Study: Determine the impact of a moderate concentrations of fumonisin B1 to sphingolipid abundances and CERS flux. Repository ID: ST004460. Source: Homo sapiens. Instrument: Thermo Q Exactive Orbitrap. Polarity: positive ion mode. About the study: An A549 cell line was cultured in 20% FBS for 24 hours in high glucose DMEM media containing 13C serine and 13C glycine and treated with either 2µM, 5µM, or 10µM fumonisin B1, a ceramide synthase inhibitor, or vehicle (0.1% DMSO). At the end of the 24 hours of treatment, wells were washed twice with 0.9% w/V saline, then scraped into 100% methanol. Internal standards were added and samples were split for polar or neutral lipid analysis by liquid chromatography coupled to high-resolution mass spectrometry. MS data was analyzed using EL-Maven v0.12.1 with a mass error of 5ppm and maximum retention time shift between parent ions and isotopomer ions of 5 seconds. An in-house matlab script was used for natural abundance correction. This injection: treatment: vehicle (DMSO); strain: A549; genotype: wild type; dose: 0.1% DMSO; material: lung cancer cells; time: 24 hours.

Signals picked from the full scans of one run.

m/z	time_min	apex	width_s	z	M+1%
516.426	11.15	5.8e5	4	-	-
830.552	11.15	5.4e5	7	1	43
923.291	11.15	4.8e5	8	-	-
689.494	11.15	4.3e5	8	-	-
798.555	11.15	4.1e5	4	-	-
796.550	11.15	3.6e5	5	-	-
1571.103	11.15	2.9e5	7	-	-
938.612	11.15	2.0e5	3	-	-
818.531	11.15	1.6e5	2	-	-
923.638	11.16	1.8e6	5	1	51
564.429	11.16	7.9e5	5	1	49
1596.118	11.16	4.4e5	5	-	-
369.351	11.16	2.4e5	9	-	-
1438.878	11.16	2.3e5	3	-	-
355.284	11.16	2.2e5	3	-	-
368.425	11.16	1.9e5	10	-	-
838.559	11.16	7.5e5	6	-	-
813.574	11.16	6.7e5	5	1	53
898.777	11.16	3.9e5	12	-	-
642.553	11.16	3.6e5	17	-	-
788.297	11.16	3.3e5	5	-	-
798.526	11.16	2.9e5	5	-	-
547.403	11.16	2.4e5	3	-	-
700.235	11.16	2.1e5	2	-	-
766.560	11.16	1.9e5	3	-	-
902.817	11.17	1.5e6	39	-	-
756.327	11.17	7.6e5	4	-	-
1481.924	11.17	4.0e5	6	1	99
1549.136	11.17	2.9e5	3	-	-
621.488	11.17	1.8e5	3	-	-
914.612	11.18	1.2e6	4	1	67
790.562	11.18	1.2e6	4	-	-
691.575	11.18	7.5e5	5	1	51
617.550	11.18	7.1e5	13	1	60
874.274	11.18	7.1e5	5	1	39
891.301	11.18	6.0e5	4	-	-
1464.896	11.18	4.0e5	4	1	119
791.308	11.18	3.5e5	4	-	-
589.555	11.18	3.5e5	10	-	-
853.572	11.18	3.2e5	2	-	-
860.770	11.18	2.8e5	4	-	-
750.506	11.18	2.0e5	4	-	-
877.579	11.18	2.0e5	4	-	-
610.184	11.18	1.5e5	5	-	-
740.519	11.19	1.7e6	8	-	-
762.507	11.19	1.2e6	4	1	48
734.569	11.19	9.4e5	5	1	59
595.560	11.19	5.8e5	9	-	-
1675.182	11.19	4.3e5	2	-	-
894.607	11.19	4.2e5	9	-	-
1491.144	11.19	3.3e5	3	-	-
1441.100	11.19	3.1e5	2	-	-
901.581	11.19	2.9e5	4	-	-
1446.133	11.19	2.8e5	3	-	-
744.549	11.19	2.3e5	4	-	-
1720.159	11.19	1.6e5	2	-	-
911.562	11.20	2.0e6	4	-	-
768.579	11.20	1.7e6	5	1	50
778.535	11.20	1.4e6	9	-	-
688.528	11.20	7.3e5	8	1	45
764.293	11.20	6.6e5	4	-	-
1670.139	11.20	4.3e5	9	-	-
1453.100	11.20	3.9e5	4	1	69
1504.123	11.20	3.8e5	4	-	-
878.569	11.21	1.2e6	5	-	-
1471.148	11.21	1.1e6	3	1	80
721.548	11.21	7.6e5	8	-	-
764.560	11.21	4.0e5	4	-	-
802.368	11.21	3.7e5	3	-	-
750.545	11.21	2.4e5	5	-	-
540.504	11.22	1.7e6	5	1	37
1590.131	11.22	4.5e5	7	1	79
909.616	11.22	3.8e5	4	-	-
712.527	11.22	2.2e5	8	-	-
1475.088	11.22	2.1e5	3	-	-
1592.146	11.23	1.9e6	4	1	100
666.484	11.23	5.6e5	5	-	-
1507.119	11.23	3.2e5	2	-	-
762.543	11.23	2.7e5	5	-	-
1459.121	11.23	1.7e6	4	1	85
1421.106	11.23	1.7e6	4	1	93
1426.138	11.23	1.3e6	3	1	95
1433.106	11.23	1.2e6	6	1	105
1210.814	11.23	8.6e5	4	1	81
1384.090	11.23	7.2e5	3	1	107
1509.132	11.23	4.2e5	3	-	-
680.515	11.23	2.3e5	3	-	-
685.565	11.24	1.3e6	4	1	41
636.496	11.24	1.2e6	6	1	37
741.528	11.24	1.1e6	9	-	-
1486.133	11.24	9.6e5	5	1	49
1511.137	11.24	8.3e5	4	1	74
1494.127	11.24	3.8e5	5	-	-
321.173	11.24	2.6e5	29	-	-
835.621	11.25	1.7e6	5	1	54
641.550	11.25	1.0e6	11	-	-
1520.135	11.25	6.5e5	4	-	-
818.594	11.25	4.2e5	3	-	-
1614.130	11.25	4.2e5	5	-	-
1616.142	11.25	4.0e5	6	1	142
1558.141	11.25	3.7e5	3	-	-
931.610	11.26	1.4e6	5	-	-
816.566	11.26	1.3e6	3	-	-
776.580	11.26	1.2e6	5	1	39
1447.123	11.26	5.0e5	4	1	116
1443.083	11.26	3.7e5	3	-	-
910.629	11.27	6.8e5	5	-	-
764.543	11.27	6.8e5	6	-	-
1424.070	11.27	6.7e5	5	1	120
919.610	11.27	4.6e5	10	-	-
720.495	11.27	4.1e5	5	-	-
682.562	11.28	9.4e5	3	1	44
1435.056	11.28	5.1e5	4	-	-
1510.085	11.28	4.8e5	7	1	138
901.579	11.28	4.2e5	3	-	-
429.373	11.28	4.0e5	6	-	-
783.563	11.29	1.9e6	5	-	-
579.535	11.29	1.7e6	6	1	34
700.574	11.29	1.1e6	4	1	47
1560.101	11.29	8.9e5	4	1	80
695.630	11.29	5.8e5	5	1	46
1515.106	11.29	5.5e5	3	-	-
520.509	11.29	4.8e5	4	-	-
818.510	11.29	4.2e5	6	-	-
522.515	11.29	2.4e5	3	-	-
744.494	11.30	1.5e6	5	1	43
1450.086	11.30	1.1e6	6	1	122
805.572	11.30	8.9e5	3	-	-
1568.149	11.30	8.0e5	4	1	56
918.606	11.30	7.5e5	5	-	-
838.559	11.30	7.2e5	3	-	-
956.622	11.30	3.8e5	5	-	-
799.558	11.30	3.7e5	2	-	-
1462.085	11.30	1.5e6	6	1	97
1669.126	11.30	6.8e5	3	1	101
1619.107	11.30	4.9e5	5	-	-
1594.101	11.30	4.3e5	5	-	-
1434.051	11.30	4.2e5	3	-	-
873.585	11.30	4.1e5	4	-	-
1465.093	11.30	3.6e5	4	-	-
1536.102	11.31	8.6e5	7	1	95
1474.086	11.31	7.5e5	7	1	82
1645.125	11.31	4.6e5	5	1	98
761.344	11.31	3.8e5	4	-	-
1780.163	11.31	2.9e5	3	-	-
888.566	11.32	1.2e6	5	-	-
1795.180	11.32	5.9e5	3	1	136
657.235	11.32	5.0e5	7	-	-
1444.040	11.32	4.4e5	4	-	-
1771.179	11.33	9.3e5	4	1	102
681.577	11.33	7.2e5	5	-	-
764.292	11.33	6.9e5	5	-	-
1754.151	11.33	5.2e5	4	-	-
677.433	11.33	5.2e5	4	-	-
613.555	11.33	3.3e5	5	-	-
962.544	11.33	3.3e5	4	-	-
1499.101	11.34	1.8e6	4	1	82
760.340	11.34	1.5e6	6	-	-
1456.889	11.34	1.3e6	5	1	77
998.288	11.34	1.1e6	4	1	75
1496.092	11.34	8.1e5	3	1	102
738.487	11.34	6.3e5	4	-	-
802.368	11.34	6.3e5	4	-	-
1704.127	11.34	4.6e5	6	-	-
720.496	11.34	4.3e5	3	-	-
928.591	11.34	3.9e5	6	-	-
887.562	11.35	2.0e6	7	-	-
1680.133	11.35	1.3e6	4	1	80
597.488	11.35	1.0e6	5	1	42
1679.131	11.35	7.6e5	4	-	-
721.459	11.35	7.6e5	5	1	56
368.388	11.35	6.8e5	4	-	-
1531.070	11.35	6.3e5	3	1	97
664.491	11.35	5.4e5	4	-	-
679.565	11.35	4.6e5	2	-	-
341.305	11.35	4.5e5	6	-	-
1634.129	11.35	4.2e5	5	-	-
865.804	11.35	3.2e5	3	-	-
736.584	11.36	8.1e5	5	-	-
1706.143	11.36	5.9e5	6	-	-
523.472	11.36	5.5e5	6	-	-
676.527	11.36	5.2e5	6	-	-
1655.132	11.37	7.1e5	4	1	134
1605.102	11.37	5.4e5	3	1	97
1611.134	11.37	5.0e5	5	-	-
1502.109	11.37	3.5e5	4	-	-
689.559	11.37	3.3e5	3	-	-
737.639	11.37	1.1e6	3	-	-
797.580	11.37	9.7e5	7	-	-
1708.157	11.37	9.6e5	4	1	128
578.522	11.37	7.0e5	15	-	-
747.563	11.37	6.7e5	13	-	-
1580.112	11.37	6.6e5	3	1	122
531.462	11.37	6.5e5	11	-	-
953.836	11.37	6.3e5	5	-	-
872.769	11.37	5.0e5	4	-	-
503.431	11.37	4.7e5	7	-	-
752.558	11.37	4.5e5	5	-	-
693.526	11.37	3.8e5	4	-	-
415.036	11.37	3.4e5	5	-	-
915.596	11.38	1.9e6	7	1	56
831.524	11.38	9.0e5	9	-	-
1562.114	11.38	7.7e5	2	1	73
663.453	11.38	6.0e5	11	-	-
779.538	11.38	5.6e5	13	-	-
1621.126	11.38	5.2e5	7	1	138
926.816	11.38	4.9e5	5	-	-
972.801	11.38	4.5e5	3	1	94
868.587	11.38	4.5e5	7	-	-
837.534	11.38	4.2e5	5	-	-
355.294	11.38	3.7e5	4	-	-
542.541	11.39	1.5e6	4	-	-
714.542	11.39	1.5e6	6	1	45
1512.100	11.39	1.3e6	17	-	-
773.353	11.39	1.2e6	3	-	-
1483.907	11.39	1.0e6	7	-	-
937.577	11.39	8.6e5	5	1	56
1108.069	11.39	7.7e5	2	-	-
608.560	11.39	7.5e5	6	-	-
922.786	11.39	7.4e5	9	1	58
704.523	11.39	7.3e5	10	-	-
1086.087	11.39	6.8e5	2	-	-
518.493	11.39	4.5e5	4	-	-
737.587	11.39	3.7e5	7	-	-
503.107	11.40	1.1e6	4	-	-
724.321	11.40	1.1e6	4	-	-
1599.132	11.40	9.0e5	4	1	65
492.426	11.40	7.3e5	4	-	-
760.628	11.40	7.3e5	5	-	-
1336.109	11.40	4.9e5	2	-	-
696.496	11.41	1.6e6	4	1	32
1275.095	11.41	1.1e6	4	1	112
404.388	11.41	1.0e6	3	-	-
625.551	11.41	8.1e5	5	-	-
657.573	11.41	7.4e5	5	-	-
1485.915	11.41	6.3e5	4	-	-
489.415	11.41	6.1e5	9	-	-
1648.146	11.41	6.0e5	3	-	-
788.558	11.41	5.6e5	4	-	-
788.523	11.41	5.6e5	6	-	-
519.513	11.41	4.4e5	8	-	-
822.584	11.41	3.7e5	6	-	-
1523.108	11.42	1.5e6	6	1	89
1550.118	11.42	7.4e5	13	1	94
589.555	11.42	6.9e5	3	-	-
1470.192	11.42	6.1e5	5	1	145
904.823	11.43	6.1e5	9	-	-
517.446	11.43	5.4e5	8	-	-
528.547	11.43	4.4e5	4	-	-
495.526	11.43	3.6e5	4	-	-
577.519	11.43	2.0e6	12	-	-
754.252	11.43	1.4e6	4	1	41
840.575	11.43	1.0e6	6	-	-
591.571	11.43	9.0e5	3	-	-
623.385	11.43	8.2e5	3	-	-
1441.094	11.43	6.2e5	6	-	-
539.162	11.43	4.4e5	7	-	-
521.529	11.44	1.8e6	4	1	34
1522.106	11.44	1.7e6	6	-	-
1476.100	11.44	1.6e6	6	1	113
792.329	11.44	1.5e6	3	1	40
744.045	11.44	1.2e6	6	-	-
538.556	11.44	9.9e5	3	-	-
1484.910	11.44	8.8e5	8	-	-
714.506	11.44	8.7e5	15	-	-
859.593	11.44	8.7e5	4	-	-
790.606	11.44	7.8e5	4	-	-
864.801	11.44	4.2e5	14	-	-
811.288	11.45	1.6e6	9	-	-
1590.137	11.45	1.0e6	4	-	-
1443.903	11.45	8.1e5	5	-	-
1547.096	11.45	7.8e5	7	-	-
892.599	11.45	5.8e5	7	-	-
1496.067	11.46	1.6e6	5	1	97
1440.895	11.46	1.4e6	4	1	84
1457.922	11.46	1.3e6	5	1	89
550.491	11.46	1.3e6	8	-	-
1483.069	11.46	6.2e5	6	1	125
1486.081	11.47	1.7e6	6	1	77
727.574	11.47	1.6e6	5	1	40
1109.819	11.47	1.0e6	6	-	-
903.595	11.47	8.6e5	5	-	-
795.266	11.47	8.4e5	10	-	-
1636.143	11.47	7.4e5	5	-	-
703.547	11.47	7.1e5	8	-	-
836.537	11.47	6.0e5	5	-	-
679.449	11.47	3.5e5	3	-	-
1482.905	11.48	1.4e6	10	-	-
804.328	11.48	5.3e5	4	-	-
772.575	11.49	9.7e5	9	-	-
695.462	11.49	6.6e5	5	-	-
812.293	11.49	6.2e5	5	-	-
886.580	11.50	1.6e6	4	1	36
1623.140	11.50	8.7e5	7	1	96
1110.321	11.50	8.5e5	6	-	-
1237.815	11.50	8.3e5	4	1	99
712.489	11.50	6.6e5	7	-	-
797.266	11.50	5.9e5	4	-	-
746.511	11.50	5.4e5	4	-	-
752.523	11.50	1.5e6	8	-	-
693.516	11.50	1.3e6	7	-	-
702.542	11.50	9.3e5	11	-	-
791.610	11.50	4.4e5	4	-	-
741.563	11.50	4.1e5	4	-	-
1513.102	11.51	1.1e6	5	-	-
768.268	11.51	1.1e6	4	-	-
1488.891	11.51	8.5e5	5	1	72
831.586	11.51	6.7e5	6	-	-
772.301	11.51	5.8e5	6	-	-
773.354	11.51	5.3e5	2	-	-
796.261	11.52	1.3e6	9	-	-
1122.827	11.52	7.7e5	5	-	-
907.609	11.52	3.3e5	4	-	-
816.575	11.53	1.5e6	9	-	-
776.558	11.53	7.1e5	7	-	-
522.597	11.53	6.8e5	4	-	-
1263.831	11.54	1.5e6	5	1	74
1612.131	11.54	8.1e5	4	1	140
1649.154	11.54	4.9e5	4	-	-
503.431	11.54	3.2e5	3	-	-
651.567	11.55	1.8e6	5	1	42
704.559	11.55	1.8e6	10	1	45
806.343	11.55	6.1e5	4	-	-
744.318	11.55	5.9e5	5	-	-
371.315	11.55	3.6e5	7	-	-
321.173	11.55	2.3e5	4	-	-
817.576	11.56	6.3e5	7	-	-
1577.139	11.56	5.5e5	5	-	-
1448.068	11.57	1.8e6	4	1	81
859.331	11.57	1.1e6	12	-	-
1472.911	11.57	7.1e5	4	-	-
663.417	11.57	1.8e6	5	-	-
1552.133	11.57	1.6e6	7	1	60
843.308	11.57	7.8e5	11	-	-
786.504	11.57	7.6e5	6	1	58
724.320	11.57	4.9e5	3	-	-
1546.083	11.58	1.3e6	5	1	96
586.438	11.58	1.3e6	6	1	46
1562.114	11.58	1.1e6	6	1	88
1470.912	11.58	9.4e5	9	-	-
739.509	11.58	6.2e5	9	-	-
1432.036	11.58	4.5e5	5	-	-
735.655	11.58	4.1e5	5	-	-
1336.635	11.59	7.4e5	3	-	-
820.524	11.60	1.6e6	5	1	46
752.559	11.60	1.0e6	12	-	-
664.421	11.60	7.9e5	4	-	-
731.425	11.60	6.9e5	7	-	-
619.566	11.60	6.8e5	7	-	-
757.331	11.60	6.1e5	7	-	-
1160.843	11.60	5.5e5	6	-	-
734.511	11.60	5.4e5	6	-	-
948.804	11.60	3.6e5	5	-	-
1319.610	11.61	1.1e6	5	1	60
466.534	11.61	1.1e6	5	-	-
1472.068	11.61	9.5e5	7	-	-
1454.060	11.61	9.4e5	5	1	95
1341.591	11.61	9.0e5	4	-	-
1172.842	11.61	5.8e5	5	-	-
1520.068	11.61	5.3e5	6	-	-
698.264	11.61	5.1e5	4	-	-
1433.039	11.61	5.1e5	3	-	-
359.257	11.61	3.2e5	4	-	-
1476.091	11.62	1.8e6	7	-	-
745.497	11.62	1.3e6	4	-	-
1472.109	11.62	8.8e5	4	-	-
1444.018	11.62	8.1e5	4	1	90
1438.028	11.62	8.0e5	6	1	119
509.504	11.62	6.0e5	3	-	-
1462.028	11.63	1.6e6	4	1	100
805.323	11.63	8.2e5	4	-	-
1524.136	11.63	7.6e5	4	-	-
773.354	11.63	7.5e5	3	-	-
753.562	11.63	7.1e5	10	-	-
1487.031	11.63	7.0e5	4	-	-
788.556	11.63	5.0e5	6	-	-
1555.094	11.63	4.7e5	2	-	-
1486.955	11.63	4.5e5	5	-	-
489.415	11.63	4.4e5	8	-	-
788.295	11.64	2.0e6	4	1	38
714.541	11.64	1.6e6	8	1	47
738.504	11.64	1.3e6	7	-	-
1456.036	11.64	1.0e6	5	1	135
1480.036	11.64	8.9e5	3	1	84
1473.071	11.64	7.7e5	15	-	-
1474.124	11.64	7.1e5	7	1	63
1448.108	11.64	6.7e5	5	1	129
728.559	11.64	4.7e5	5	-	-
1664.166	11.64	3.7e5	3	-	-
744.494	11.64	1.9e6	6	-	-
842.304	11.64	1.8e6	8	-	-
1450.120	11.64	1.3e6	5	1	91
1482.042	11.64	1.3e6	4	1	64
1572.104	11.64	5.5e5	5	-	-
869.602	11.64	4.5e5	4	-	-
1487.957	11.65	4.8e5	4	-	-
754.574	11.66	1.3e6	5	1	60
1468.076	11.66	9.0e5	5	1	96
1573.104	11.66	8.6e5	5	-	-
1530.088	11.66	7.2e5	4	1	96
